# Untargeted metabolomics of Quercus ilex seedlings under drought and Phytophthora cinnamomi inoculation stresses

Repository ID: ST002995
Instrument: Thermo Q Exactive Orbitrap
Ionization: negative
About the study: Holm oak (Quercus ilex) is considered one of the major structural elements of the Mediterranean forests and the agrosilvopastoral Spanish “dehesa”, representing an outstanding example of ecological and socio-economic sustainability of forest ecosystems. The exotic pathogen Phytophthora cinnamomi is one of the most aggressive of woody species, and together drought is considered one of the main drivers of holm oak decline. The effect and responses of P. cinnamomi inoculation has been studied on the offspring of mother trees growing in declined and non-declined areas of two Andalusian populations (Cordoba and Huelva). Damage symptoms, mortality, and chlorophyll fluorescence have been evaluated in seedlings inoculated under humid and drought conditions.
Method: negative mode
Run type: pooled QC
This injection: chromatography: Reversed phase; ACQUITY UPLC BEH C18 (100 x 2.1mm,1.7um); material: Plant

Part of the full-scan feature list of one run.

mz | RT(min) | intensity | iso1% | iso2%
379.156 | 10.56 | 1.4e6 | 27 | -
447.143 | 10.56 | 5.8e5 | 28 | -
279.163 | 10.57 | 1.7e6 | - | -
851.516 | 10.57 | 1.2e6 | 54 | -
537.327 | 10.57 | 1.0e6 | - | -
431.220 | 10.57 | 8.6e5 | - | -
239.059 | 10.57 | 6.0e5 | - | -
112.982 | 10.59 | 3.0e6 | - | -
725.396 | 10.59 | 9.9e5 | 41 | -
566.346 | 10.60 | 4.0e6 | - | -
593.273 | 10.60 | 1.6e6 | 30 | -
519.369 | 10.61 | 9.9e5 | 31 | -
478.294 | 10.61 | 9.6e5 | - | -
452.278 | 10.63 | 1.9e6 | - | -
523.340 | 10.64 | 5.1e6 | 32 | -
501.359 | 10.64 | 3.5e6 | 29 | -
112.982 | 10.64 | 3.1e6 | - | -
591.328 | 10.64 | 2.3e6 | - | -
659.315 | 10.64 | 7.6e5 | - | -
563.343 | 10.65 | 2.5e6 | 36 | -
421.188 | 10.65 | 9.5e5 | - | -
631.331 | 10.65 | 6.5e5 | - | -
131.944 | 10.67 | 2.0e6 | - | -
537.328 | 10.67 | 1.7e6 | - | -
463.291 | 10.67 | 1.3e6 | 21 | -
505.257 | 10.67 | 5.3e5 | - | -
277.217 | 10.68 | 5.9e5 | - | -
248.080 | 10.71 | 1.3e6 | - | -
271.228 | 10.71 | 1.1e6 | - | -
523.340 | 10.72 | 1.7e6 | - | -
455.353 | 10.72 | 1.6e6 | - | -
592.331 | 10.72 | 4.8e5 | - | -
421.226 | 10.74 | 2.0e6 | 20 | -
339.199 | 10.75 | 4.5e6 | 22 | -
407.187 | 10.75 | 5.0e5 | - | -
397.226 | 10.76 | 4.2e6 | 23 | -
465.214 | 10.76 | 5.3e5 | - | -
306.919 | 10.77 | 6.4e5 | - | -
396.890 | 10.80 | 6.4e5 | - | -
328.903 | 10.82 | 8.5e5 | - | -
441.253 | 10.83 | 2.3e6 | 23 | -
291.200 | 10.84 | 5.5e5 | - | -
238.931 | 10.86 | 5.6e5 | - | -
595.289 | 10.86 | 4.8e5 | - | -
266.919 | 10.87 | 1.2e6 | - | -
112.982 | 10.90 | 2.7e6 | - | -
485.279 | 10.90 | 1.0e6 | - | -
144.923 | 10.92 | 3.5e6 | - | -
455.250 | 10.92 | 1.4e6 | 25 | -
299.259 | 10.92 | 5.0e5 | - | -
529.305 | 10.94 | 5.3e5 | - | -
396.217 | 10.95 | 2.2e6 | 28 | -
91.004 | 10.96 | 2.5e6 | - | -
131.944 | 10.98 | 2.0e6 | - | -
144.923 | 11.02 | 3.6e6 | - | -
98.939 | 11.02 | 1.3e6 | - | -
469.266 | 11.02 | 8.5e5 | 34 | -
549.244 | 11.03 | 9.0e5 | 34 | -
669.579 | 11.04 | 3.0e6 | 45 | -
737.566 | 11.04 | 2.3e6 | - | -
755.524 | 11.04 | 1.5e6 | 44 | -
78.959 | 11.06 | 2.0e6 | - | -
355.158 | 11.06 | 6.0e5 | - | -
361.166 | 11.07 | 1.1e6 | - | -
459.327 | 11.11 | 1.5e6 | - | -
507.272 | 11.14 | 7.1e5 | 30 | -
144.923 | 11.18 | 3.2e6 | - | -
91.004 | 11.21 | 2.3e6 | - | -
549.244 | 11.25 | 8.4e5 | 25 | -
391.288 | 11.26 | 3.7e6 | 25 | -
353.215 | 11.28 | 1.3e6 | 24 | -
91.004 | 11.29 | 2.3e6 | - | -
555.284 | 11.29 | 1.5e6 | 33 | -
792.859 | 11.32 | 6.7e5 | - | -
115.921 | 11.33 | 4.9e6 | - | -
294.953 | 11.33 | 1.8e6 | - | -
459.327 | 11.33 | 6.4e5 | - | -
204.030 | 11.34 | 1.3e6 | - | -
483.273 | 11.36 | 2.2e6 | 24 | -
383.189 | 11.36 | 5.2e5 | - | -
115.921 | 11.42 | 4.9e6 | - | -
505.332 | 11.42 | 1.5e6 | 29 | -
573.320 | 11.42 | 1.1e6 | - | -
591.278 | 11.42 | 6.5e5 | - | -
362.941 | 11.45 | 2.0e6 | - | -
318.952 | 11.45 | 4.8e5 | - | -
555.284 | 11.52 | 1.9e6 | 28 | -
505.332 | 11.52 | 6.2e5 | - | -
144.923 | 11.53 | 2.6e6 | - | -
459.327 | 11.53 | 8.2e5 | 42 | -
115.921 | 11.54 | 5.0e6 | - | -
718.855 | 11.56 | 1.6e6 | - | -
571.288 | 11.56 | 1.3e6 | 29 | -
407.187 | 11.59 | 5.4e5 | 27 | -
478.294 | 11.59 | 4.8e5 | 30 | -
449.312 | 11.63 | 1.3e6 | 28 | -
854.831 | 11.63 | 6.0e5 | - | -
337.205 | 11.64 | 2.3e6 | 18 | -
483.273 | 11.64 | 1.5e6 | 25 | -
650.868 | 11.68 | 2.3e6 | - | -
115.921 | 11.69 | 4.5e6 | - | -
498.916 | 11.71 | 6.0e5 | - | -
112.982 | 11.73 | 2.1e6 | - | -
514.893 | 11.75 | 4.5e6 | - | -
724.872 | 11.75 | 1.2e6 | - | -
367.231 | 11.75 | 5.3e5 | - | -
588.897 | 11.76 | 3.7e6 | - | -
430.928 | 11.76 | 9.0e5 | - | -
115.921 | 11.79 | 4.4e6 | - | -
91.004 | 11.81 | 2.5e6 | - | -
385.939 | 11.83 | 8.3e5 | - | -
521.913 | 11.84 | 5.6e5 | - | -
509.288 | 11.87 | 4.5e6 | 26 | 5
577.276 | 11.87 | 6.8e5 | 32 | -
721.571 | 11.88 | 1.1e6 | 53 | -
653.583 | 11.88 | 1.0e6 | - | -
739.529 | 11.88 | 6.4e5 | - | -
112.982 | 11.91 | 2.3e6 | - | -
144.923 | 11.94 | 2.1e6 | - | -
383.353 | 11.94 | 6.0e5 | - | -
381.231 | 11.95 | 1.1e6 | 25 | -
408.303 | 11.95 | 5.2e5 | - | -
491.359 | 11.99 | 4.3e6 | 38 | 6
559.346 | 11.99 | 1.6e6 | 34 | -
582.880 | 12.02 | 3.3e6 | - | -
447.909 | 12.07 | 5.1e5 | 46 | -
91.004 | 12.08 | 2.1e6 | - | -
425.258 | 12.14 | 5.4e5 | 24 | -
453.926 | 12.15 | 7.7e5 | - | -
519.405 | 12.17 | 5.0e6 | 35 | -
473.399 | 12.17 | 3.0e6 | 33 | -
587.393 | 12.17 | 1.3e6 | 43 | -
112.981 | 12.19 | 2.2e6 | - | -
91.004 | 12.19 | 2.1e6 | - | -
489.277 | 12.19 | 5.0e5 | - | -
317.951 | 12.21 | 1.2e6 | - | -
91.004 | 12.29 | 2.1e6 | - | -
656.885 | 12.29 | 2.0e6 | - | -
786.843 | 12.29 | 9.3e5 | - | -
882.777 | 12.30 | 5.1e5 | - | -
950.764 | 12.30 | 4.7e5 | - | -
473.282 | 12.33 | 5.0e5 | 42 | -
78.959 | 12.34 | 3.2e6 | - | -
91.004 | 12.37 | 2.3e6 | - | -
814.790 | 12.42 | 7.4e5 | 18 | -
112.982 | 12.44 | 2.4e6 | - | -
678.815 | 12.44 | 1.2e6 | - | -
532.842 | 12.44 | 8.9e5 | - | -
112.819 | 12.44 | 8.1e5 | - | -
752.820 | 12.49 | 6.7e5 | - | -
662.852 | 12.50 | 4.7e5 | - | -
820.806 | 12.52 | 4.9e5 | - | -
91.004 | 12.56 | 2.1e6 | - | -
515.896 | 12.56 | 5.2e5 | - | -
112.981 | 12.59 | 2.7e6 | - | -
321.210 | 12.61 | 1.1e6 | - | -
594.864 | 12.63 | 1.2e6 | 11 | -
548.857 | 12.63 | 7.6e5 | - | -
668.817 | 12.63 | 5.8e5 | - | -
616.845 | 12.67 | 9.9e5 | - | -
684.832 | 12.68 | 8.5e5 | - | -
526.876 | 12.69 | 2.3e6 | - | -
91.004 | 12.73 | 2.3e6 | - | -
306.898 | 12.73 | 8.7e5 | - | -
113.153 | 12.75 | 6.1e5 | - | -
112.981 | 12.77 | 2.5e6 | - | -
600.829 | 12.77 | 8.4e5 | - | -
458.889 | 12.79 | 3.7e6 | 8 | -
186.939 | 12.79 | 8.8e5 | - | -
181.976 | 12.79 | 8.3e5 | - | -
144.999 | 12.80 | 9.3e5 | - | -
300.932 | 12.82 | 2.8e6 | - | -
159.979 | 12.82 | 1.2e6 | - | -
610.827 | 12.82 | 9.1e5 | - | -
112.819 | 12.82 | 7.2e5 | - | -
368.906 | 12.82 | 4.7e5 | - | -
510.860 | 12.83 | 5.6e5 | - | -
112.982 | 12.86 | 2.5e6 | - | -
86.986 | 12.88 | 6.1e5 | - | -
227.966 | 12.88 | 5.1e5 | - | -
228.963 | 12.90 | 6.4e5 | - | -
99.006 | 12.91 | 1.3e6 | - | -
656.836 | 12.91 | 5.9e5 | - | -
300.919 | 12.91 | 5.5e5 | - | -
214.934 | 12.91 | 5.0e5 | - | -
442.873 | 12.92 | 1.1e6 | - | -
746.803 | 12.92 | 9.6e5 | - | -
464.854 | 12.92 | 9.0e5 | - | -
113.153 | 12.92 | 6.5e5 | - | -
662.800 | 12.94 | 5.1e5 | - | -
527.446 | 12.95 | 3.2e6 | 37 | -
374.885 | 12.95 | 1.4e6 | - | -
588.847 | 12.95 | 1.2e6 | - | -
542.839 | 12.95 | 6.9e5 | - | -
232.932 | 12.95 | 5.4e5 | - | -
594.813 | 12.96 | 6.5e5 | - | -
226.966 | 12.98 | 3.9e6 | - | -
352.903 | 12.98 | 1.4e6 | - | -
284.916 | 12.99 | 2.3e6 | - | -
520.859 | 13.03 | 1.9e6 | - | -
129.976 | 13.03 | 1.1e6 | - | -
526.825 | 13.03 | 8.2e5 | - | -
452.872 | 13.04 | 2.8e6 | - | -
644.851 | 13.04 | 1.3e6 | 11 | -
390.850 | 13.04 | 9.9e5 | - | -
458.837 | 13.04 | 8.6e5 | - | -
672.798 | 13.04 | 6.7e5 | - | -
740.785 | 13.04 | 5.0e5 | - | -
316.897 | 13.06 | 4.7e6 | - | -
384.884 | 13.06 | 3.8e6 | - | -
712.838 | 13.06 | 7.8e5 | - | -
146.923 | 13.06 | 6.6e5 | - | -
604.810 | 13.06 | 5.5e5 | - | -
576.863 | 13.07 | 1.8e6 | 11 | -
146.997 | 13.07 | 7.4e5 | - | -
160.976 | 13.09 | 3.1e6 | - | -
514.842 | 13.09 | 1.2e6 | - | -
394.891 | 13.09 | 8.3e5 | - | -
582.830 | 13.09 | 8.1e5 | - | -
112.819 | 13.09 | 7.1e5 | - | -
638.833 | 13.09 | 6.5e5 | - | -
706.821 | 13.09 | 4.7e5 | - | -
372.901 | 13.10 | 3.1e6 | 8 | -
440.889 | 13.10 | 3.0e6 | 10 | -
508.876 | 13.10 | 2.5e6 | 9 | -
446.855 | 13.10 | 1.5e6 | - | -
192.929 | 13.10 | 8.6e5 | - | -
570.846 | 13.10 | 6.8e5 | - | -
288.936 | 13.10 | 6.0e5 | - | -
520.808 | 13.10 | 5.8e5 | - | -
362.902 | 13.11 | 9.4e5 | - | -
128.959 | 13.11 | 6.0e5 | - | -
294.915 | 13.13 | 2.5e6 | - | -
178.949 | 13.13 | 1.0e6 | - | -
132.868 | 13.13 | 9.4e5 | - | -
502.859 | 13.13 | 6.2e5 | - | -
134.865 | 13.13 | 6.1e5 | - | -
304.914 | 13.14 | 4.2e6 | 7 | -
402.884 | 13.14 | 2.1e6 | 8 | 52
378.867 | 13.14 | 1.5e6 | - | -
406.880 | 13.14 | 7.2e5 | - | -
452.820 | 13.14 | 7.2e5 | - | -
322.863 | 13.14 | 6.2e5 | - | -
334.897 | 13.15 | 1.6e6 | - | -
179.014 | 13.15 | 1.2e6 | - | -
188.894 | 13.15 | 1.2e6 | - | -
260.916 | 13.15 | 1.2e6 | - | -
190.891 | 13.15 | 1.1e6 | - | -
173.926 | 13.15 | 9.6e5 | - | -
144.904 | 13.15 | 8.9e5 | - | -
134.875 | 13.15 | 8.9e5 | - | -
146.901 | 13.15 | 8.5e5 | - | -
336.895 | 13.15 | 7.2e5 | - | -
146.938 | 13.15 | 6.6e5 | - | -
326.904 | 13.15 | 6.3e5 | - | -
258.916 | 13.15 | 5.3e5 | - | -
338.893 | 13.15 | 5.2e5 | - | -
206.973 | 13.17 | 4.4e6 | 6 | -
266.910 | 13.17 | 1.8e6 | - | -
328.880 | 13.17 | 1.4e6 | - | -
190.928 | 13.17 | 1.4e6 | - | -
110.943 | 13.17 | 1.0e6 | - | -
158.928 | 13.17 | 9.4e5 | - | -
368.868 | 13.17 | 8.9e5 | - | -
129.936 | 13.17 | 5.7e5 | - | -
112.940 | 13.17 | 5.6e5 | - | -
138.869 | 13.17 | 5.5e5 | - | -
198.923 | 13.18 | 3.3e6 | 4 | 55
154.933 | 13.18 | 2.6e6 | - | -
310.880 | 13.18 | 1.5e6 | - | -
202.918 | 13.18 | 1.4e6 | - | -
527.446 | 13.18 | 1.0e6 | 47 | -
396.867 | 13.18 | 9.4e5 | - | -
180.862 | 13.18 | 9.1e5 | - | -
178.865 | 13.18 | 8.3e5 | - | -
330.878 | 13.18 | 6.6e5 | - | -
342.860 | 13.18 | 4.9e5 | - | -
136.872 | 13.19 | 1.2e6 | - | -
264.934 | 13.19 | 1.1e6 | - | -
268.907 | 13.19 | 1.1e6 | 17 | 67
340.863 | 13.19 | 9.6e5 | - | -
272.876 | 13.19 | 9.3e5 | - | -
252.891 | 13.19 | 6.6e5 | - | -
274.873 | 13.19 | 5.5e5 | - | -
402.833 | 13.19 | 5.1e5 | - | -
156.930 | 13.21 | 1.5e6 | - | -
346.886 | 13.21 | 1.3e6 | - | -
206.885 | 13.21 | 1.1e6 | - | -
264.882 | 13.21 | 5.3e5 | - | -
154.974 | 13.22 | 2.8e6 | - | -
204.888 | 13.22 | 1.9e6 | - | -
311.168 | 13.22 | 1.6e6 | - | -
300.881 | 13.22 | 1.4e6 | - | -
250.894 | 13.22 | 1.3e6 | - | -
96.972 | 13.22 | 1.3e6 | - | -
266.919 | 13.22 | 1.1e6 | - | -
208.884 | 13.22 | 9.5e5 | - | -
115.996 | 13.22 | 8.5e5 | - | -
318.881 | 13.22 | 6.7e5 | - | -
265.148 | 13.22 | 6.1e5 | - | -
325.184 | 13.23 | 4.7e6 | 18 | -
166.994 | 13.23 | 3.8e6 | - | -
278.899 | 13.23 | 3.5e6 | - | -
208.917 | 13.23 | 2.7e6 | - | -
240.943 | 13.23 | 1.4e6 | - | -
260.888 | 13.23 | 1.1e6 | - | -
180.922 | 13.23 | 8.9e5 | - | -
297.153 | 13.23 | 8.5e5 | - | -
302.865 | 13.23 | 7.9e5 | - | -
362.851 | 13.23 | 5.2e5 | - | -
304.862 | 13.23 | 4.9e5 | - | -
248.080 | 13.25 | 4.9e6 | 27 | -
146.966 | 13.25 | 1.6e6 | - | -
326.865 | 13.25 | 6.9e5 | - | -
324.868 | 13.25 | 6.9e5 | - | -
241.072 | 13.25 | 5.0e5 | - | -
246.886 | 13.25 | 4.8e5 | - | -
248.849 | 13.26 | 4.1e6 | - | -
164.927 | 13.26 | 4.0e6 | - | -
246.852 | 13.26 | 3.3e6 | - | -
112.819 | 13.26 | 3.3e6 | - | -
250.847 | 13.26 | 2.1e6 | - | -
216.898 | 13.26 | 2.0e6 | - | -
240.933 | 13.26 | 1.5e6 | - | -
191.946 | 13.26 | 1.3e6 | - | -
178.963 | 13.26 | 1.2e6 | - | -
195.855 | 13.26 | 1.2e6 | - | -
166.924 | 13.26 | 1.1e6 | - | -
232.915 | 13.26 | 1.0e6 | - | -
213.911 | 13.26 | 1.0e6 | - | -
309.901 | 13.26 | 9.2e5 | - | -
308.921 | 13.26 | 7.9e5 | - | -
194.859 | 13.26 | 7.5e5 | - | -
238.880 | 13.26 | 7.4e5 | - | -
196.856 | 13.26 | 7.3e5 | - | -
158.991 | 13.26 | 6.7e5 | - | -
218.895 | 13.26 | 5.0e5 | - | -
231.884 | 13.27 | 3.0e6 | - | -
135.895 | 13.27 | 2.6e6 | - | -
195.953 | 13.27 | 2.6e6 | - | -
181.947 | 13.27 | 2.0e6 | - | -
197.852 | 13.27 | 1.9e6 | - | -
102.957 | 13.27 | 1.9e6 | - | -
176.826 | 13.27 | 1.9e6 | - | -
112.417 | 13.27 | 1.5e6 | - | -
396.955 | 13.27 | 1.1e6 | - | -
79.957 | 13.27 | 9.9e5 | - | -
292.905 | 13.27 | 9.8e5 | - | -
154.898 | 13.27 | 9.5e5 | - | -
233.882 | 13.27 | 8.3e5 | - | -
268.870 | 13.27 | 8.1e5 | - | -
104.954 | 13.27 | 7.3e5 | - | -
243.917 | 13.27 | 7.1e5 | - | -
284.886 | 13.27 | 6.4e5 | - | -
123.012 | 13.27 | 6.2e5 | - | -
108.996 | 13.27 | 5.8e5 | - | -
292.837 | 13.27 | 4.9e5 | - | -
222.915 | 13.27 | 4.8e5 | - | -
230.934 | 13.29 | 4.8e6 | - | -
246.950 | 13.29 | 3.3e6 | - | -
132.946 | 13.29 | 2.6e6 | - | -
244.940 | 13.29 | 2.4e6 | - | -
113.556 | 13.29 | 2.3e6 | - | -
112.420 | 13.29 | 2.3e6 | - | -
156.925 | 13.29 | 2.0e6 | - | -
208.952 | 13.29 | 1.9e6 | - | -
111.975 | 13.29 | 1.3e6 | - | -
328.911 | 13.29 | 1.2e6 | - | -
112.405 | 13.29 | 1.1e6 | - | -
113.571 | 13.29 | 1.1e6 | - | -
94.981 | 13.29 | 1.0e6 | - | -
126.953 | 13.29 | 9.5e5 | - | -
112.415 | 13.29 | 8.8e5 | - | -
350.893 | 13.29 | 8.5e5 | - | -
126.905 | 13.29 | 7.7e5 | - | -
274.887 | 13.29 | 7.3e5 | - | -
111.998 | 13.29 | 7.0e5 | - | -
113.553 | 13.29 | 6.2e5 | - | -
159.965 | 13.29 | 5.7e5 | - | -
91.461 | 13.29 | 5.1e5 | - | -
344.876 | 13.29 | 5.0e5 | - | -
113.558 | 13.30 | 2.2e6 | - | -
293.049 | 13.30 | 1.6e6 | - | -
330.921 | 13.30 | 1.5e6 | - | -
382.939 | 13.30 | 1.5e6 | - | -
305.048 | 13.30 | 1.5e6 | - | -
287.038 | 13.30 | 9.3e5 | - | -
211.918 | 13.30 | 5.3e5 | - | -
91.460 | 13.30 | 5.1e5 | - | -
178.978 | 13.31 | 1.4e6 | - | -
316.853 | 13.31 | 8.8e5 | - | -
289.934 | 13.31 | 7.1e5 | - | -
236.887 | 13.31 | 5.4e5 | - | -
198.918 | 13.33 | 3.1e6 | - | -
336.887 | 13.33 | 2.3e6 | - | -
117.929 | 13.33 | 2.1e6 | - | -
434.864 | 13.33 | 1.4e6 | - | -
110.985 | 13.33 | 1.2e6 | - | -
89.024 | 13.33 | 1.1e6 | - | -
212.939 | 13.33 | 9.9e5 | - | -
